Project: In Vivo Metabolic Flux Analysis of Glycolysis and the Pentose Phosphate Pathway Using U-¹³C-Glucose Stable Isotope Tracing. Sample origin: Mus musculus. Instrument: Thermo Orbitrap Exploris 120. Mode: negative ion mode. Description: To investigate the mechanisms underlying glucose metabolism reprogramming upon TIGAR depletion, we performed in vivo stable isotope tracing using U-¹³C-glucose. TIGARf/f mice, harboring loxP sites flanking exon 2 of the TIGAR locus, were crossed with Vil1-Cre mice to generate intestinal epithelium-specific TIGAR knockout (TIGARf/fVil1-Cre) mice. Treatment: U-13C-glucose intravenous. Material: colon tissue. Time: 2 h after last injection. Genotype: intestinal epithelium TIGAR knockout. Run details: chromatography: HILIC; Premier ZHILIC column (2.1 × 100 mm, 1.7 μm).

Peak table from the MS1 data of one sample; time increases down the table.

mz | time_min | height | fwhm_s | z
112.0517 | 3.96 | 6.3e5 | 2 | -
71.0139 | 3.96 | 4.8e5 | 4 | -
182.0571 | 3.96 | 4.4e5 | 3 | 1
163.0248 | 3.96 | 4.3e5 | 4 | 1
145.0143 | 3.97 | 1.4e6 | 1 | -
149.0455 | 3.97 | 3.4e5 | 3 | -
183.0663 | 3.97 | 8.0e5 | 4 | 1
116.9286 | 3.98 | 1.9e6 | 6 | -
79.9573 | 3.99 | 4.6e5 | 1 | -
126.0032 | 3.99 | 1.3e6 | 1 | -
141.0169 | 3.99 | 9.9e5 | 2 | -
226.9964 | 3.99 | 3.2e5 | 4 | -
221.9844 | 3.99 | 3.1e5 | 2 | -
117.9287 | 3.99 | 2.4e5 | 7 | -
206.0104 | 3.99 | 2.3e5 | 1 | -
194.9058 | 4.00 | 6.9e5 | 2 | -
335.0495 | 4.00 | 1.7e6 | 2 | 1
271.0040 | 4.00 | 1.6e6 | 2 | 1
158.9391 | 4.00 | 6.9e5 | 10 | -
115.0037 | 4.00 | 1.3e6 | 5 | -
71.0138 | 4.00 | 1.2e6 | 2 | -
168.0181 | 4.00 | 7.3e5 | 3 | 1
592.9270 | 4.00 | 7.3e5 | 1 | -
594.9225 | 4.00 | 4.8e5 | 1 | -
593.9248 | 4.00 | 4.6e5 | 1 | -
266.0190 | 4.00 | 3.3e5 | 4 | -
384.9300 | 4.00 | 2.3e5 | 1 | -
449.9485 | 4.00 | 2.3e5 | 1 | -
396.0061 | 4.01 | 5.6e5 | 3 | -
267.9460 | 4.01 | 3.9e5 | 2 | 1
243.9317 | 4.01 | 3.8e5 | 2 | -
574.9634 | 4.01 | 3.5e5 | 1 | -
300.9673 | 4.01 | 3.1e5 | 3 | 1
341.9162 | 4.01 | 2.8e5 | 2 | -
364.9629 | 4.01 | 2.5e5 | 4 | -
248.9358 | 4.01 | 1.7e6 | 2 | 1
537.0073 | 4.01 | 8.2e5 | 2 | 1
787.0367 | 4.01 | 5.6e5 | 2 | 1
87.0087 | 4.01 | 5.0e5 | 7 | -
411.9925 | 4.01 | 4.8e5 | 3 | -
165.0053 | 4.01 | 3.0e5 | 2 | -
662.0219 | 4.01 | 3.0e5 | 3 | -
264.9519 | 4.01 | 2.9e5 | 1 | -
135.8948 | 4.01 | 2.6e5 | 2 | -
912.0513 | 4.02 | 3.6e5 | 2 | -
245.9395 | 4.02 | 3.2e5 | 2 | 1
430.9541 | 4.02 | 1.5e6 | 3 | -
125.0061 | 4.02 | 1.5e6 | 2 | -
71.0138 | 4.02 | 1.4e6 | 4 | -
136.8917 | 4.02 | 7.5e5 | 2 | -
154.9442 | 4.02 | 6.9e5 | 2 | -
365.9606 | 4.02 | 3.6e5 | 3 | -
227.9291 | 4.02 | 3.2e5 | 3 | -
100.9336 | 4.02 | 2.3e5 | 2 | -
99.9257 | 4.02 | 2.3e5 | 3 | -
116.9286 | 4.03 | 1.1e6 | 3 | -
429.9564 | 4.03 | 9.6e5 | 3 | -
999.1096 | 4.03 | 7.6e5 | 2 | 1
874.0951 | 4.03 | 2.1e6 | 2 | 1
205.9221 | 4.03 | 1.4e6 | 2 | -
223.9327 | 4.03 | 8.1e5 | 2 | -
431.9515 | 4.03 | 5.8e5 | 3 | 1
624.0659 | 4.04 | 1.9e6 | 2 | 1
268.0939 | 4.04 | 4.5e5 | 2 | -
119.9761 | 4.04 | 3.4e5 | 4 | -
141.9602 | 4.04 | 3.0e5 | 2 | -
270.0290 | 4.04 | 2.8e5 | 3 | -
755.1354 | 4.04 | 8.2e5 | 2 | 1
201.0710 | 4.04 | 6.2e5 | 4 | -
106.9808 | 4.04 | 5.6e5 | 3 | -
554.9710 | 4.04 | 2.7e5 | 3 | -
203.0866 | 4.05 | 1.3e6 | 4 | -
880.1501 | 4.05 | 6.6e5 | 2 | 1
630.1207 | 4.05 | 1.3e6 | 2 | 1
125.0045 | 4.05 | 1.1e6 | 3 | -
80.9651 | 4.05 | 3.6e5 | 3 | -
202.0788 | 4.05 | 2.2e6 | 5 | 1
505.1062 | 4.05 | 1.7e6 | 2 | 1
886.2048 | 4.05 | 5.6e5 | 2 | -
81.9531 | 4.05 | 4.7e5 | 3 | -
761.1901 | 4.05 | 3.8e5 | 2 | -
437.0089 | 4.05 | 2.5e5 | 4 | -
163.0612 | 4.05 | 2.5e5 | 3 | -
112.0517 | 4.06 | 2.2e6 | 1 | -
191.0197 | 4.06 | 1.7e6 | 3 | 1
380.0915 | 4.06 | 9.8e5 | 2 | -
229.9874 | 4.06 | 9.2e5 | 3 | -
636.1756 | 4.06 | 6.1e5 | 2 | -
111.0088 | 4.06 | 5.1e5 | 3 | -
134.0472 | 4.06 | 3.7e5 | 4 | -
127.0066 | 4.06 | 3.3e5 | 1 | -
185.0125 | 4.06 | 2.9e5 | 3 | -
892.2601 | 4.06 | 2.8e5 | 2 | -
355.0022 | 4.06 | 2.4e5 | 1 | -
511.1611 | 4.06 | 5.6e5 | 2 | -
133.0142 | 4.07 | 5.3e5 | 4 | -
101.0244 | 4.07 | 4.9e5 | 5 | -
211.0394 | 4.07 | 4.3e5 | 2 | -
163.0248 | 4.07 | 4.1e5 | 5 | -
306.0765 | 4.07 | 2.5e5 | 4 | -
773.2995 | 4.07 | 2.4e5 | 2 | -
287.9943 | 4.07 | 2.3e5 | 5 | -
642.2302 | 4.07 | 2.3e5 | 1 | -
779.3547 | 4.08 | 6.0e5 | 2 | 1
648.2853 | 4.08 | 4.9e5 | 2 | -
386.1462 | 4.08 | 3.9e5 | 2 | -
255.0769 | 4.08 | 3.3e5 | 2 | -
517.2159 | 4.08 | 3.1e5 | 2 | -
392.2012 | 4.08 | 2.8e5 | 2 | -
402.0609 | 4.08 | 2.7e5 | 2 | 1
442.0660 | 4.08 | 2.4e5 | 2 | -
129.0194 | 4.08 | 1.2e6 | 6 | -
147.0299 | 4.08 | 1.0e6 | 2 | -
436.0111 | 4.08 | 3.2e5 | 4 | -
261.1316 | 4.08 | 3.0e5 | 2 | -
165.0404 | 4.08 | 2.8e5 | 2 | -
204.9791 | 4.08 | 2.4e5 | 3 | -
299.0876 | 4.09 | 1.7e6 | 2 | 1
443.0638 | 4.09 | 5.0e5 | 2 | -
449.1185 | 4.09 | 4.4e5 | 2 | -
408.1157 | 4.09 | 3.9e5 | 2 | 1
135.0299 | 4.09 | 1.8e6 | 4 | -
72.9931 | 4.09 | 9.6e5 | 4 | -
209.0303 | 4.09 | 8.0e5 | 4 | -
183.0662 | 4.09 | 5.5e5 | 2 | -
92.0345 | 4.09 | 5.3e5 | 14 | -
414.1706 | 4.09 | 4.9e5 | 2 | -
139.0434 | 4.09 | 4.8e5 | 4 | -
318.0492 | 4.09 | 4.4e5 | 2 | -
136.0332 | 4.09 | 3.8e5 | 4 | -
317.0514 | 4.09 | 2.4e5 | 2 | -
138.0400 | 4.09 | 2.4e5 | 4 | -
293.0328 | 4.09 | 1.4e6 | 2 | 1
141.0169 | 4.09 | 7.3e5 | 2 | -
105.0193 | 4.09 | 6.3e5 | 4 | -
466.1236 | 4.09 | 6.2e5 | 2 | 1
99.0088 | 4.09 | 3.8e5 | 4 | -
75.0088 | 4.09 | 3.7e5 | 4 | -
189.0881 | 4.09 | 3.7e5 | 2 | -
212.0528 | 4.09 | 3.7e5 | 3 | 1
468.1126 | 4.09 | 2.4e5 | 1 | -
283.1136 | 4.10 | 2.2e6 | 2 | 1
364.0919 | 4.10 | 3.6e5 | 2 | -
271.0040 | 4.10 | 2.2e6 | 3 | 1
226.9964 | 4.10 | 3.2e5 | 2 | -
265.1479 | 4.10 | 2.9e5 | 5 | -
165.0405 | 4.11 | 9.5e5 | 2 | -
194.9059 | 4.11 | 8.0e5 | 1 | -
142.9986 | 4.11 | 5.1e5 | 2 | -
173.0092 | 4.11 | 4.7e5 | 2 | -
71.0139 | 4.11 | 4.2e5 | 1 | -
191.9838 | 4.11 | 5.2e5 | 2 | -
154.9474 | 4.11 | 4.2e5 | 1 | -
208.9850 | 4.11 | 4.2e5 | 1 | -
239.0772 | 4.11 | 4.0e5 | 1 | -
172.9579 | 4.11 | 3.3e5 | 1 | -
307.0672 | 4.11 | 3.2e5 | 1 | -
149.0455 | 4.11 | 3.0e5 | 2 | -
196.9943 | 4.11 | 2.7e5 | 1 | -
396.2179 | 4.11 | 2.6e5 | 2 | -
241.0916 | 4.12 | 1.9e6 | 1 | -
208.1189 | 4.12 | 1.7e6 | 1 | -
271.1022 | 4.12 | 1.2e6 | 1 | -
200.0539 | 4.12 | 1.1e6 | 1 | -
235.0368 | 4.12 | 1.1e6 | 1 | -
236.9713 | 4.12 | 1.0e6 | 4 | 1
229.0803 | 4.12 | 1.0e6 | 1 | -
265.0475 | 4.12 | 8.7e5 | 1 | -
341.1088 | 4.12 | 8.5e5 | 3 | -
119.0170 | 4.12 | 8.0e5 | 1 | -
221.0305 | 4.12 | 5.8e5 | 1 | -
242.0756 | 4.12 | 5.0e5 | 1 | -
204.1240 | 4.12 | 4.2e5 | 1 | -
244.1016 | 4.12 | 4.1e5 | 1 | -
416.0527 | 4.12 | 2.0e6 | 1 | 1
212.0652 | 4.12 | 2.0e6 | 2 | -
334.0497 | 4.12 | 1.8e6 | 1 | -
252.0466 | 4.12 | 7.4e5 | 1 | 1
173.0535 | 4.12 | 5.5e5 | 2 | -
580.0589 | 4.13 | 1.6e6 | 1 | -
498.0558 | 4.13 | 1.5e6 | 1 | -
662.0620 | 4.13 | 1.4e6 | 1 | 1
458.0744 | 4.13 | 1.0e6 | 2 | -
744.0651 | 4.13 | 1.0e6 | 1 | -
540.0776 | 4.13 | 9.5e5 | 1 | -
622.0806 | 4.13 | 9.4e5 | 2 | -
704.0837 | 4.13 | 8.5e5 | 1 | -
376.0713 | 4.13 | 8.1e5 | 2 | -
452.0198 | 4.13 | 7.3e5 | 5 | -
370.0165 | 4.13 | 6.8e5 | 2 | -
534.0226 | 4.13 | 6.1e5 | 1 | -
786.0866 | 4.13 | 5.6e5 | 3 | -
698.0287 | 4.13 | 5.6e5 | 1 | -
294.0683 | 4.13 | 3.7e5 | 1 | -
868.0897 | 4.13 | 3.5e5 | 1 | -
419.0627 | 4.13 | 3.4e5 | 1 | -
567.0063 | 4.13 | 1.6e6 | 8 | 1
731.0123 | 4.13 | 1.5e6 | 8 | -
485.0031 | 4.13 | 1.0e6 | 7 | -
403.0000 | 4.13 | 5.6e5 | 8 | -
206.0104 | 4.14 | 1.5e6 | 2 | -
616.0253 | 4.14 | 5.9e5 | 2 | -
288.0135 | 4.14 | 4.0e5 | 2 | -
70.4491 | 4.14 | 8.4e5 | 1 | -
320.9969 | 4.14 | 2.6e5 | 2 | -
365.0315 | 4.14 | 2.0e6 | 7 | -
127.0013 | 4.14 | 7.8e5 | 6 | -
973.0281 | 4.14 | 7.3e5 | 6 | 2
280.9785 | 4.14 | 6.2e5 | 3 | -
727.9923 | 4.14 | 6.0e5 | 7 | -
285.0261 | 4.14 | 4.5e5 | 4 | -
501.0656 | 4.14 | 3.7e5 | 3 | -
96.7570 | 4.14 | 3.2e5 | 1 | -
606.7785 | 4.14 | 2.9e5 | 1 | -
482.9866 | 4.15 | 7.8e5 | 2 | -
97.6722 | 4.15 | 6.7e5 | 2 | -
137.7589 | 4.15 | 3.4e5 | 3 | -
373.0105 | 4.15 | 8.2e5 | 4 | -
619.0192 | 4.15 | 5.2e5 | 5 | -
117.2578 | 4.15 | 2.3e5 | 2 | -
537.0167 | 4.16 | 9.2e5 | 4 | -
529.0379 | 4.16 | 8.0e5 | 8 | -
1043.5519 | 4.16 | 6.8e5 | 5 | 2
158.9391 | 4.16 | 5.5e5 | 4 | -
606.7662 | 4.16 | 4.6e5 | 3 | -
116.9725 | 4.16 | 4.6e5 | 5 | -
76.2560 | 4.16 | 4.0e5 | 3 | -
82.0035 | 4.16 | 3.0e5 | 6 | -
201.0710 | 4.16 | 1.9e6 | 5 | -
88.5607 | 4.16 | 1.7e6 | 4 | -
692.0722 | 4.16 | 1.4e6 | 4 | -
610.0692 | 4.16 | 1.4e6 | 6 | -
291.0074 | 4.16 | 9.9e5 | 5 | -
70.4491 | 4.16 | 9.8e5 | 3 | -
645.9888 | 4.16 | 9.3e5 | 4 | -
97.6723 | 4.16 | 8.4e5 | 2 | -
79.5607 | 4.16 | 8.1e5 | 4 | -
455.0134 | 4.16 | 7.9e5 | 3 | -
398.9820 | 4.16 | 7.2e5 | 2 | -
106.7838 | 4.16 | 4.9e5 | 4 | -
88.6722 | 4.16 | 3.9e5 | 4 | -
783.0260 | 4.16 | 3.3e5 | 2 | -
449.0320 | 4.17 | 4.1e5 | 5 | -
209.0044 | 4.17 | 3.4e5 | 6 | -
528.0663 | 4.17 | 1.4e6 | 6 | -
774.0751 | 4.17 | 7.9e5 | 4 | -
701.0227 | 4.17 | 6.9e5 | 4 | -
891.0252 | 4.17 | 6.5e5 | 4 | -
808.9979 | 4.17 | 3.8e5 | 4 | 1
526.9875 | 4.17 | 3.8e5 | 5 | -
920.0458 | 4.18 | 1.3e6 | 2 | -
961.5488 | 4.18 | 1.0e6 | 4 | -
920.5467 | 4.18 | 6.6e5 | 3 | -
644.9907 | 4.18 | 5.3e5 | 3 | -
492.9902 | 4.18 | 4.2e5 | 6 | -
99.0063 | 4.18 | 4.0e5 | 5 | -
985.0081 | 4.18 | 1.9e6 | 6 | -
903.0055 | 4.18 | 1.8e6 | 5 | -
563.9859 | 4.18 | 1.2e6 | 8 | -
932.0262 | 4.18 | 7.9e5 | 5 | -
895.0183 | 4.18 | 5.0e5 | 7 | -
1014.5310 | 4.18 | 5.0e5 | 5 | -
740.0027 | 4.18 | 4.9e5 | 4 | -
800.0498 | 4.18 | 4.5e5 | 4 | -
259.0912 | 4.18 | 4.4e5 | 4 | -
399.9796 | 4.19 | 1.9e6 | 9 | -
446.0631 | 4.19 | 1.6e6 | 6 | -
317.9767 | 4.19 | 1.4e6 | 12 | -
1002.5501 | 4.19 | 1.3e6 | 4 | -
364.0602 | 4.19 | 1.1e6 | 6 | -
282.0570 | 4.19 | 7.7e5 | 4 | -
732.0151 | 4.19 | 5.0e5 | 2 | -
124.0016 | 4.19 | 4.6e5 | 4 | -
410.9872 | 4.19 | 4.0e5 | 7 | -
134.0472 | 4.19 | 4.0e5 | 2 | -
390.0336 | 4.19 | 3.7e5 | 6 | -
284.0299 | 4.19 | 3.6e5 | 3 | -
591.0247 | 4.19 | 3.6e5 | 4 | -
775.0467 | 4.19 | 3.0e5 | 4 | -
308.0308 | 4.19 | 3.0e5 | 2 | -
646.9894 | 4.19 | 2.3e5 | 4 | -
656.9964 | 4.19 | 1.4e6 | 8 | -
223.0144 | 4.19 | 4.9e5 | 2 | -
822.0059 | 4.19 | 4.6e5 | 6 | -
499.0398 | 4.19 | 2.3e5 | 5 | -
509.0217 | 4.19 | 5.0e5 | 6 | -
427.0187 | 4.19 | 3.9e5 | 4 | -
856.0777 | 4.19 | 3.6e5 | 5 | -
977.0203 | 4.19 | 3.2e5 | 3 | -
320.9971 | 4.19 | 2.9e5 | 3 | -
1014.0292 | 4.20 | 8.5e5 | 4 | -
498.0555 | 4.20 | 3.2e5 | 2 | -
74.0247 | 4.20 | 8.2e5 | 4 | -
116.9286 | 4.20 | 3.0e5 | 1 | -
140.9044 | 4.21 | 2.3e5 | 2 | -
821.0026 | 4.21 | 1.8e6 | 7 | -
738.9997 | 4.21 | 1.6e6 | 7 | -
611.0408 | 4.21 | 6.4e5 | 4 | -
904.0087 | 4.21 | 6.1e5 | 4 | -
693.0439 | 4.21 | 4.8e5 | 7 | -
564.9854 | 4.21 | 3.1e5 | 4 | -
362.9817 | 4.21 | 2.7e5 | 3 | -
201.0574 | 4.21 | 2.5e5 | 2 | -
649.0093 | 4.22 | 1.8e6 | 8 | 1
480.9850 | 4.22 | 1.5e6 | 8 | -
108.0124 | 4.22 | 1.4e6 | 1 | -
190.0152 | 4.22 | 1.2e6 | 1 | -
813.0156 | 4.22 | 8.7e5 | 7 | -
574.9936 | 4.22 | 8.5e5 | 2 | -
482.9876 | 4.22 | 6.2e5 | 4 | -
986.0115 | 4.22 | 4.0e5 | 4 | -
568.0097 | 4.22 | 2.3e5 | 4 | -
562.9879 | 4.22 | 6.5e5 | 2 | -
316.9788 | 4.22 | 5.0e5 | 14 | -
726.9939 | 4.22 | 2.7e5 | 4 | -
305.0372 | 4.22 | 2.5e5 | 2 | -
367.0291 | 4.22 | 2.3e5 | 4 | -
181.0289 | 4.23 | 2.1e6 | 2 | -
168.9894 | 4.23 | 5.0e5 | 7 | -
235.9791 | 4.23 | 2.5e5 | 1 | -
952.0038 | 4.23 | 3.0e5 | 2 | -
928.0429 | 4.24 | 1.2e6 | 2 | 1
1010.0453 | 4.24 | 7.0e5 | 2 | -
577.0649 | 4.24 | 2.7e5 | 3 | -
659.0681 | 4.24 | 2.4e5 | 2 | -
846.0399 | 4.24 | 2.1e6 | 2 | 1
705.9953 | 4.24 | 3.4e5 | 3 | -
870.0013 | 4.24 | 3.1e5 | 2 | -
75.7820 | 4.24 | 2.6e5 | 2 | -
731.0326 | 4.25 | 1.7e6 | 2 | 1
813.0358 | 4.25 | 1.4e6 | 2 | 1
895.0400 | 4.25 | 7.4e5 | 2 | 1
780.0110 | 4.25 | 3.6e5 | 2 | -
530.9816 | 4.25 | 3.0e5 | 2 | -
279.2330 | 4.25 | 2.4e5 | 49 | -
485.0233 | 4.25 | 2.1e6 | 2 | 1
649.0295 | 4.25 | 2.0e6 | 2 | 1
567.0265 | 4.25 | 1.9e6 | 2 | 1
403.0203 | 4.25 | 1.8e6 | 2 | 1
145.9655 | 4.25 | 1.1e6 | 3 | -
698.0282 | 4.25 | 6.2e5 | 2 | -
321.0172 | 4.25 | 5.7e5 | 2 | -
534.0222 | 4.25 | 5.5e5 | 2 | -
616.0247 | 4.25 | 4.9e5 | 2 | -
780.0310 | 4.25 | 4.4e5 | 2 | 1
194.9641 | 4.25 | 3.3e5 | 2 | -
862.0351 | 4.25 | 3.2e5 | 2 | 1
534.0019 | 4.25 | 3.2e5 | 2 | -
977.0430 | 4.25 | 3.0e5 | 2 | -
124.0074 | 4.26 | 1.1e6 | 1 | -
698.0077 | 4.26 | 5.0e5 | 2 | -
284.9723 | 4.26 | 4.0e5 | 2 | -
787.9981 | 4.26 | 3.6e5 | 3 | -
249.0527 | 4.26 | 1.2e6 | 4 | -
616.0051 | 4.26 | 4.4e5 | 3 | -
495.0620 | 4.26 | 2.8e5 | 3 | -
546.2529 | 4.26 | 2.7e5 | 4 | -
85.0043 | 4.26 | 2.5e5 | 26 | -
200.0541 | 4.27 | 1.5e6 | 2 | -
134.0472 | 4.27 | 3.4e5 | 8 | -
220.0261 | 4.27 | 3.0e5 | 3 | -
450.1287 | 4.27 | 2.3e5 | 3 | 1
112.0517 | 4.27 | 1.6e6 | 5 | -
423.1120 | 4.28 | 3.0e5 | 2 | 1
171.0275 | 4.28 | 4.8e5 | 11 | -
119.0170 | 4.28 | 6.8e5 | 4 | -
116.9285 | 4.28 | 5.0e5 | 2 | -
217.0330 | 4.28 | 2.5e5 | 3 | -
341.1089 | 4.29 | 1.6e6 | 2 | 1
221.0307 | 4.29 | 4.3e5 | 3 | -
129.0193 | 4.29 | 4.3e5 | 2 | -
241.0929 | 4.29 | 2.2e6 | 2 | 1
124.0074 | 4.29 | 1.7e6 | 6 | 1
208.1190 | 4.29 | 1.4e6 | 3 | 1
378.1042 | 4.29 | 3.1e5 | 2 | 1
204.1241 | 4.30 | 3.6e5 | 4 | -
174.0408 | 4.30 | 6.5e5 | 5 | 1
165.0404 | 4.30 | 2.6e5 | 2 | -
265.1479 | 4.32 | 3.4e5 | 11 | 1
396.2180 | 4.32 | 2.8e5 | 10 | -
136.0333 | 4.32 | 3.2e5 | 3 | -
242.0799 | 4.32 | 2.9e5 | 4 | 1
129.0194 | 4.33 | 9.0e5 | 2 | 1
118.0510 | 4.33 | 7.1e5 | 2 | -
117.9287 | 4.33 | 3.5e5 | 2 | -
112.0517 | 4.34 | 1.5e6 | 2 | -
217.0030 | 4.34 | 6.6e5 | 17 | -
179.0561 | 4.34 | 4.1e5 | 5 | -
165.0405 | 4.35 | 5.1e5 | 5 | -
175.0248 | 4.35 | 1.6e6 | 2 | -
75.0088 | 4.35 | 1.2e6 | 4 | -
74.0247 | 4.35 | 7.5e5 | 4 | -
147.0299 | 4.35 | 3.1e5 | 8 | -
98.9490 | 4.35 | 2.3e5 | 15 | -
134.0472 | 4.36 | 3.2e5 | 7 | -
198.0496 | 4.36 | 2.9e5 | 2 | -
129.0194 | 4.36 | 8.9e5 | 2 | -
116.0466 | 4.36 | 2.7e5 | 2 | -
88.0404 | 4.37 | 4.6e5 | 5 | -
259.0129 | 4.37 | 2.2e6 | 5 | 1
